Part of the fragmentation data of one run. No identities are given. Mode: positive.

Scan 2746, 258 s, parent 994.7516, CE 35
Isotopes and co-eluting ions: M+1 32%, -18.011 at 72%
105.070 27
107.085 30
109.101 24
117.069 23
119.085 22
121.101 40
133.085 19
133.101 31
137.096 19
147.116 30
151.112 41
248.217 20
275.201 54
277.215 37
293.211 40
317.245 23
493.386 30
613.483 44
615.498 43
631.493 39
907.706 28
994.742 100

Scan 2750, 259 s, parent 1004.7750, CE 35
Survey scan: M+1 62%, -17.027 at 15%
100.076 27
119.085 41
121.101 47
143.951 43
145.101 38
152.103 40
261.221 50
275.200 48
275.989 46
277.216 50
293.211 97
613.480 100
661.477 62
776.411 53
933.690 58

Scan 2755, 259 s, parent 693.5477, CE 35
89.060 100
94.882 65
127.095 70
133.085 77
159.832 68
293.314 60
327.318 71
412.843 65
432.921 54

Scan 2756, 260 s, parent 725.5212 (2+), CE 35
131.070 9
133.086 100
155.099 8
173.454 13
173.464 31
175.096 9
177.112 47
199.125 12
221.138 33
221.640 7
229.651 7
265.164 11
341.342 13
353.217 7
385.368 14
717.010 8
717.508 14
725.523 19
855.521 9
1124.824 9
1169.843 7
1213.874 12

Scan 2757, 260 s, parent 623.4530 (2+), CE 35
117.091 16
133.086 81
134.089 9
173.462 90
177.112 45
178.115 10
221.138 9
241.253 8
243.151 8
299.294 22
311.257 23
313.310 10
357.337 11
503.319 8
561.451 100
571.471 13
606.481 15
607.511 15
615.439 10
697.442 7
741.466 8
1009.740 10

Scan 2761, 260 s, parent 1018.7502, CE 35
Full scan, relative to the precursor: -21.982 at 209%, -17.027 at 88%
100.918 12
102.128 11
102.856 12
256.859 18
258.068 19
415.301 23
423.696 21
450.041 18
468.198 20
504.189 24
545.683 24
609.730 21
694.159 23
718.141 21
1018.742 100

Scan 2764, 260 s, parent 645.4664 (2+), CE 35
173.458 3
335.219 7
391.246 2
647.485 100

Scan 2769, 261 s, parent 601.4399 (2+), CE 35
117.091 6
124.429 5
127.526 5
133.086 83
134.089 13
139.013 5
141.879 6
143.069 5
148.122 5
161.253 6
162.634 5
163.045 5
173.461 100
177.112 47
221.138 14
370.029 6
418.857 7
576.631 7
590.356 9
768.463 7
896.631 7
1089.758 7

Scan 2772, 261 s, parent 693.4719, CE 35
83.940 7
89.059 16
133.085 10
137.964 8
262.720 9
356.296 8
406.837 9
459.273 8
564.807 10
660.021 10
693.476 100

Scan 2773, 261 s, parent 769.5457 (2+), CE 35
131.070 9
133.086 100
155.099 9
173.457 67
173.466 10
175.096 10
177.112 48
199.125 14
221.138 17
243.151 12
265.165 7
341.342 13
385.367 8
573.350 7
610.114 9
635.391 7
761.534 10
769.541 33
872.547 9
1004.622 8
1256.896 7
1301.932 8

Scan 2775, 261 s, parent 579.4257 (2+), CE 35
117.091 22
133.086 100
134.089 14
173.455 46
173.465 32
175.097 11
177.112 89
199.125 18
221.138 32
313.310 21
377.988 12
386.240 13
499.344 11
548.078 11
561.452 51
621.415 13
635.384 14
696.440 13
737.907 12
740.466 13
760.313 11
760.465 11

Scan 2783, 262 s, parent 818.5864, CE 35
89.060 2
125.000 4
133.086 3
184.073 100
293.211 3
730.504 4
784.587 7
800.587 4
818.593 17

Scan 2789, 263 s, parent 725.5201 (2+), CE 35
128.466 4
130.207 4
133.086 48
133.762 4
140.529 5
143.870 4
173.459 100
177.112 24
194.496 5
198.697 5
199.124 5
210.373 6
260.746 5
304.494 5
725.523 9
993.297 6
1010.893 6
1100.357 7
1130.960 7
1162.182 6
1210.472 6

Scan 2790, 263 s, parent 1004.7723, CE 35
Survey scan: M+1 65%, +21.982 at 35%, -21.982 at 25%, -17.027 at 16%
107.085 44
109.101 69
119.085 53
121.101 45
133.101 50
135.117 67
149.096 37
149.132 43
151.112 37
185.133 43
194.770 39
238.771 42
249.154 41
275.201 51
277.216 92
293.211 100
380.945 48
437.896 48
598.608 51
613.479 91
641.441 63
699.324 49

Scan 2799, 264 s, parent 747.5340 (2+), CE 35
133.086 100
134.089 13
147.346 12
147.356 28
147.366 12
147.386 9
173.457 43
173.466 13
177.112 43
178.115 15
184.073 25
199.125 13
221.138 17
353.218 10
661.465 13
731.538 13
749.041 17
749.544 77
1127.836 11
1170.856 13
1259.922 9
1339.590 9

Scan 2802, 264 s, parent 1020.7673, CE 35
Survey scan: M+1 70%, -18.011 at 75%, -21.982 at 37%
103.911 42
107.085 60
109.101 61
114.110 45
131.085 79
138.953 54
161.131 71
221.756 67
240.764 66
254.988 70
292.091 73
293.210 100
321.700 73
339.803 76
475.416 76
823.320 87

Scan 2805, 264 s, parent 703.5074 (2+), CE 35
133.086 100
147.343 8
147.354 14
147.363 11
147.373 10
147.382 6
161.117 6
173.462 35
177.112 38
178.115 6
221.138 23
309.191 8
341.342 10
479.586 8
508.406 6
638.524 6
686.512 10
695.497 7
703.504 11
811.489 7
843.540 6
1381.982 6

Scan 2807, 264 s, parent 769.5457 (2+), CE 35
131.232 6
133.086 40
134.089 7
136.874 6
173.460 100
177.112 11
181.350 6
182.061 8
190.401 7
221.138 11
287.028 9
346.318 8
355.481 8
406.602 10
460.444 9
629.292 10
1477.425 9

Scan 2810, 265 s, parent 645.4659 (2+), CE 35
122.559 13
133.086 36
134.399 11
151.255 15
166.453 14
168.546 15
172.501 13
173.457 100
173.466 28
175.975 14
177.112 31
198.276 12
558.385 32
604.128 17
637.398 17
710.975 19

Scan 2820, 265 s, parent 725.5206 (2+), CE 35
131.070 11
133.086 100
142.723 9
173.457 97
173.467 27
175.096 13
177.112 43
199.126 11
211.652 9
221.138 22
245.757 11
257.054 11
259.393 8
260.008 9
287.279 9
341.342 13
495.945 10
560.578 11
676.062 10
826.543 12
977.283 10
1246.331 12

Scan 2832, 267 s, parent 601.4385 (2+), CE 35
116.074 7
133.086 43
136.699 8
136.705 8
140.760 9
173.457 100
173.466 30
176.022 10
177.112 17
189.354 9
194.535 9
234.719 9
289.742 10
311.649 10
317.411 11
333.065 11
378.470 10
383.330 12
423.545 11
624.445 11
917.605 12
1009.747 12

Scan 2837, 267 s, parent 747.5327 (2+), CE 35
129.895 7
130.446 6
131.071 7
133.086 71
152.607 8
161.445 9
173.461 100
177.112 23
221.139 9
225.063 8
250.332 9
254.744 9
301.758 10
451.929 10
587.203 10
747.543 13
1012.132 11
1256.691 12

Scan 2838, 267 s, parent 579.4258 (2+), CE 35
115.705 7
115.730 6
117.090 8
132.480 7
133.086 64
134.266 7
140.741 7
156.848 9
173.459 100
177.112 20
179.983 9
193.054 10
199.125 11
205.921 9
283.117 9
561.452 37
1093.535 11

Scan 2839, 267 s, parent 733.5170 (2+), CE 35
133.086 45
138.475 8
143.035 8
143.966 8
154.009 8
173.462 100
177.112 19
178.115 9
216.110 9
221.138 16
253.160 9
317.836 9
353.247 11
370.036 11
505.717 10
677.048 11
830.413 10
1042.822 10

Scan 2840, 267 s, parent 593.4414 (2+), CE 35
126.393 5
133.086 35
135.479 5
167.788 5
173.459 100
177.112 11
177.613 7
221.138 11
276.129 6
281.755 6
289.009 6
301.814 6
314.196 6
422.219 6
425.166 9
486.187 7
680.421 11
876.512 7

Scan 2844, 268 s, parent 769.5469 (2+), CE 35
131.070 10
133.086 100
161.117 10
173.455 22
173.465 20
177.112 49
199.125 7
221.138 27
265.164 7
283.176 8
309.190 8
341.342 15
353.217 8
385.369 9
761.535 12
769.540 25
916.566 9
960.590 7
1169.852 8
1213.882 7
1257.901 8
1345.963 8

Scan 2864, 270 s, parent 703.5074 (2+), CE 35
131.070 11
133.086 100
173.461 75
177.112 50
199.125 14
221.138 33
243.151 8
265.164 11
283.175 10
341.342 14
342.346 12
385.366 12
467.374 10
468.376 15
508.408 13
695.493 17
828.516 8
917.575 8
987.586 8
1004.615 11
1080.781 9
1168.845 10

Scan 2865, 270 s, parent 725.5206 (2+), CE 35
131.070 12
133.086 100
173.456 61
173.465 39
177.112 56
199.125 14
221.138 49
265.165 12
283.175 10
309.190 15
341.341 14
385.368 10
717.509 14
725.520 10
740.469 10
784.489 11
828.512 10
899.530 10
960.591 12
1080.807 12
1125.824 11
1213.883 13

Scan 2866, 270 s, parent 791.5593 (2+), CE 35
133.086 100
147.351 15
147.361 27
147.370 14
173.458 59
177.112 57
221.138 34
243.152 11
341.341 13
353.217 17
385.368 13
774.566 11
783.545 17
806.565 10
960.587 11
1019.276 11
1052.617 10
1124.829 11
1213.896 10
1316.657 11
1389.970 14
1540.870 11

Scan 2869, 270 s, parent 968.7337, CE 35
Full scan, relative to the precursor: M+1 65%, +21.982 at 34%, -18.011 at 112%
98.993 28
105.070 57
108.870 38
109.101 73
119.085 67
133.086 54
133.100 55
138.093 42
165.812 53
185.062 45
277.215 69
404.416 59
443.312 56
467.373 91
589.482 100
630.290 68
737.728 61

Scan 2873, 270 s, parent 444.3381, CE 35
89.059 28
121.065 20
133.086 29
274.911 17
276.087 14
315.180 42
323.285 19
354.044 16
389.305 16
427.304 24
444.338 100

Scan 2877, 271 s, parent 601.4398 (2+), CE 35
117.091 11
133.086 100
134.089 18
147.349 8
147.360 21
147.370 10
147.389 8
173.457 31
173.466 13
177.112 50
199.125 10
221.138 28
283.175 8
313.310 14
357.335 11
383.331 25
416.256 9
417.259 9
585.449 8
593.425 8
785.495 8
1009.739 13

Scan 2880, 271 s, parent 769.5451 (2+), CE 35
133.086 44
138.443 6
173.457 100
173.467 24
177.112 15
181.789 8
192.506 9
201.311 9
201.901 8
342.055 9
345.501 9
452.036 10
592.361 11
706.376 9
811.022 10
916.902 10
937.950 10
945.988 10

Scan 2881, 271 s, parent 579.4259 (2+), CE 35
117.090 12
133.086 94
173.454 55
173.464 100
177.112 62
179.467 12
179.549 13
199.125 24
218.630 13
221.139 21
229.652 15
243.150 24
250.492 15
252.121 13
527.810 17
561.451 39
591.356 18
690.061 14
764.738 14
859.627 16
876.658 20
1124.422 17

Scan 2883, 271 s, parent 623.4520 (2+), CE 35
133.086 18
137.336 8
140.716 6
147.413 7
157.322 6
173.458 100
177.112 14
183.072 7
183.398 6
211.850 7
220.214 7
233.566 7
246.180 7
247.350 7
254.935 8
311.258 13
366.123 7
561.451 54
571.469 16
589.483 12
644.689 9
942.338 8

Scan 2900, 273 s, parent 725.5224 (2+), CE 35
124.080 7
131.070 7
133.086 100
173.460 45
177.112 45
199.125 12
221.138 23
243.151 7
265.164 12
283.175 7
309.191 8
341.341 11
353.218 7
385.368 14
397.243 9
717.006 8
717.509 11
725.520 14
872.540 7
1124.826 7
1169.848 10
1256.905 8

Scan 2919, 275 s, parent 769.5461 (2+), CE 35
133.086 100
173.460 94
177.112 54
199.125 10
221.139 16
265.165 9
341.341 18
353.217 9
385.369 14
464.452 9
502.568 8
640.534 10
711.891 8
716.557 10
761.534 15
769.543 19
1004.621 10
1048.648 9
1080.800 10
1256.902 11
1301.938 10
1389.977 10

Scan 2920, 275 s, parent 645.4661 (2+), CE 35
173.458 4
335.219 2
647.485 100

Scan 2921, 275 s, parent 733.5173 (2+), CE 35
133.086 100
134.089 16
147.340 11
147.350 13
147.359 25
147.369 15
155.813 9
170.118 22
173.460 62
177.112 47
199.125 15
221.139 18
221.640 9
302.187 10
309.193 11
313.310 17
396.282 15
401.484 9
469.475 9
506.387 9
717.525 10
1314.179 9

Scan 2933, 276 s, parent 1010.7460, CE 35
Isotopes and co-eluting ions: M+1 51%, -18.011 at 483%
104.060 9
104.064 16
107.085 19
109.101 15
133.085 24
146.936 15
151.111 16
313.953 19
327.126 19
394.449 19
422.283 21
467.372 22
546.881 21
711.057 25
1010.732 100

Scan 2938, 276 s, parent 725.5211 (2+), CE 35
133.086 100
134.089 8
173.455 11
173.465 8
175.096 8
177.112 49
199.125 10
221.138 21
243.151 8
309.190 13
341.342 17
353.218 9
385.368 9
717.510 10
725.521 17
916.566 8
960.592 11
1048.643 8
1124.825 8
1125.824 7
1168.851 8
1256.896 9

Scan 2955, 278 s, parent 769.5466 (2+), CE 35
133.086 30
133.421 4
149.045 5
172.039 7
173.460 100
177.112 19
181.332 6
185.702 5
200.167 6
210.359 6
216.033 6
323.451 7
1129.786 9

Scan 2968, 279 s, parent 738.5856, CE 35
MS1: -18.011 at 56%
84.958 35
89.107 67
95.085 47
96.926 45
96.946 43
97.863 42
132.031 58
133.085 68
204.184 83
232.193 84
599.453 100

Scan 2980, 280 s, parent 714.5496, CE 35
81.070 49
87.044 50
89.060 78
133.086 100
135.106 39
177.796 41
184.981 42
212.766 40
259.171 81
266.997 40
326.977 45
329.892 58
441.411 41
503.351 41
547.474 47
641.694 48

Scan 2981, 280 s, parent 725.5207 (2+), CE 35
131.070 8
133.086 100
173.454 29
173.463 74
177.112 49
199.125 25
221.138 38
265.164 12
297.315 8
341.342 12
353.218 12
510.127 8
634.943 8
717.009 12
717.508 10
725.519 15
951.250 9
960.591 10
1124.822 9
1125.827 11
1256.911 9
1257.899 10

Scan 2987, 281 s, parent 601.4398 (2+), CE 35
117.091 11
133.086 100
134.089 15
173.460 83
177.112 46
177.613 9
178.115 12
199.125 14
221.138 26
221.639 10
265.164 9
306.541 7
313.310 9
357.335 7
417.258 8
437.325 10
465.357 12
652.407 10
785.492 8
965.713 7
966.717 7
1053.772 12

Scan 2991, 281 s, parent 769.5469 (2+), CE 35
133.086 100
134.089 7
161.117 9
173.457 55
173.466 13
175.097 12
177.112 40
199.125 18
207.638 8
221.138 24
227.128 11
229.651 12
243.151 9
341.341 20
385.369 14
397.243 10
716.558 10
761.038 8
761.532 8
916.560 7
1125.823 7
1301.927 8

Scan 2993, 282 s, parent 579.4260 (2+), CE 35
117.091 13
131.070 9
133.086 100
173.456 57
173.466 24
177.112 55
178.115 7
199.125 12
221.138 38
277.215 16
283.175 8
285.243 9
309.191 7
313.310 14
357.336 7
561.451 37
635.387 8
696.438 8
723.440 7
740.463 9
784.486 8
824.662 7

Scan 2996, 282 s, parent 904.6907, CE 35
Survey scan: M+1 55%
93.070 54
95.085 38
97.101 69
99.900 34
104.075 37
107.086 35
113.038 39
133.086 100
149.096 50
157.863 47
178.202 44
211.101 45
216.016 47
218.820 50
277.216 76
385.214 60
870.367 66

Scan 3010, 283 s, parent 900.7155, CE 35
95.085 84
97.101 48
109.101 100
118.064 50
118.833 47
133.101 56
142.917 53
149.132 87
189.112 80
216.254 83
219.749 77
245.736 69
268.988 85
270.991 79
332.361 87
352.667 69
387.171 80
467.374 98
483.366 78
522.349 80
538.999 96
588.940 79

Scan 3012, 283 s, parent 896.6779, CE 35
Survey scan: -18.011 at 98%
93.070 71
95.085 54
105.070 36
107.085 30
109.101 34
121.101 65
135.117 43
150.170 30
163.148 30
178.061 28
226.144 36
227.128 51
277.217 46
313.297 34
339.290 41
525.400 36
544.401 41
561.377 49
579.390 72
581.403 91
601.519 100
878.672 65

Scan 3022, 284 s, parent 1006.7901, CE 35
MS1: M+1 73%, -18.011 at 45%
105.070 38
107.085 52
109.101 48
241.194 42
245.226 40
261.222 48
273.185 43
275.201 43
277.216 86
293.211 100
299.018 37
339.291 46
399.794 40
493.389 41
524.498 45
595.470 45
597.488 56
610.809 40
613.482 58
615.496 65
629.476 90
676.523 43

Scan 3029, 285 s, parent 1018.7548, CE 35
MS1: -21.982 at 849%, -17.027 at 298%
105.070 42
106.083 31
107.085 61
109.101 35
122.050 33
141.115 36
175.111 48
176.987 40
181.845 39
275.201 56
472.495 47
496.017 46
629.477 56
674.507 54
930.634 100

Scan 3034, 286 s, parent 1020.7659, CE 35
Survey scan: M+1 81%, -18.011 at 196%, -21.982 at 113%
105.070 49
107.048 32
107.086 27
109.101 72
119.085 31
121.101 79
133.086 49
133.101 48
135.117 42
139.111 29
145.101 45
179.143 38
231.830 38
275.200 66
277.216 67
293.211 100
432.268 39
471.945 52
685.467 47
877.683 43

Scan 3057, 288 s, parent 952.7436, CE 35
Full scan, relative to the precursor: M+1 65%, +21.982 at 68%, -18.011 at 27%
95.085 100
105.070 68
107.085 57
109.101 81
119.085 52
121.101 80
135.117 56
149.132 43
161.132 43
275.200 84
277.216 91
293.211 93
491.373 52
503.374 42
571.473 60
587.467 73
589.482 66
605.476 85
643.456 65
783.619 43
849.695 74
881.685 59

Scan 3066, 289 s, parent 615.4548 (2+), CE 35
133.085 4
173.456 8
173.466 3
195.099 4
233.076 3
285.242 4
335.219 12
383.331 19
384.335 46
453.357 2
454.361 6
548.475 10
617.409 15
617.471 100

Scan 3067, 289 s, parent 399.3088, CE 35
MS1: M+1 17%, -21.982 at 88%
89.936 2
111.044 2
213.910 2
296.293 2
399.308 100

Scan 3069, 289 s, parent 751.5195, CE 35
95.085 1
131.949 1
135.116 2
157.127 2
159.906 1
184.072 2
206.796 2
238.908 2
360.797 2
410.025 2
482.130 2
631.702 2
751.516 100

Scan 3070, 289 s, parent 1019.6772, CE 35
119.085 53
133.086 52
157.101 43
162.965 45
177.111 63
202.971 45
229.866 51
277.215 66
308.212 56
316.338 51
338.868 54
556.347 55
710.253 68
721.435 56
859.635 66
885.042 61
945.652 100
985.733 93
1001.732 60

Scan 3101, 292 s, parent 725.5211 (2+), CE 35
131.070 7
133.086 100
173.455 31
173.464 41
177.112 58
199.125 8
221.138 33
229.651 10
243.151 7
283.175 7
341.341 18
353.218 10
355.795 7
385.368 14
899.542 7
1049.651 7
1080.802 8
1125.822 7
1168.843 7
1169.848 9
1212.869 12
1213.872 7

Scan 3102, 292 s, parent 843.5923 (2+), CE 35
147.355 1
173.463 1
184.073 1
227.128 1
335.219 4
496.408 1
531.365 2
561.339 4
655.490 6
755.518 2
797.587 1
825.584 3
843.593 100

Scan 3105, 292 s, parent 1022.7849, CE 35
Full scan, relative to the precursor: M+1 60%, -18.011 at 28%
105.069 59
107.085 97
109.101 97
119.085 100
121.101 60
135.116 45
149.132 65
155.163 47
165.032 44
204.980 46
236.284 55
257.306 46
261.221 49
277.216 62
289.876 50
293.211 56
306.049 47
373.024 49
411.387 54
792.620 78
935.610 91
1007.623 65

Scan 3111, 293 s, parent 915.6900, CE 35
95.085 2
104.004 2
109.101 3
119.162 2
120.113 2
154.942 2
336.184 3
356.142 2
402.773 3
430.823 3
551.977 3
591.312 3
645.471 4
711.453 3
827.522 5
897.712 3
915.690 100

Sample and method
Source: Homo sapiens
Mass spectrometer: Obitrap ID-X Tribrid
Clinical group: deceased body donor
Material: tibial bone
Time: 872 days post-mortem
Decomposition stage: Skeletonised
Method: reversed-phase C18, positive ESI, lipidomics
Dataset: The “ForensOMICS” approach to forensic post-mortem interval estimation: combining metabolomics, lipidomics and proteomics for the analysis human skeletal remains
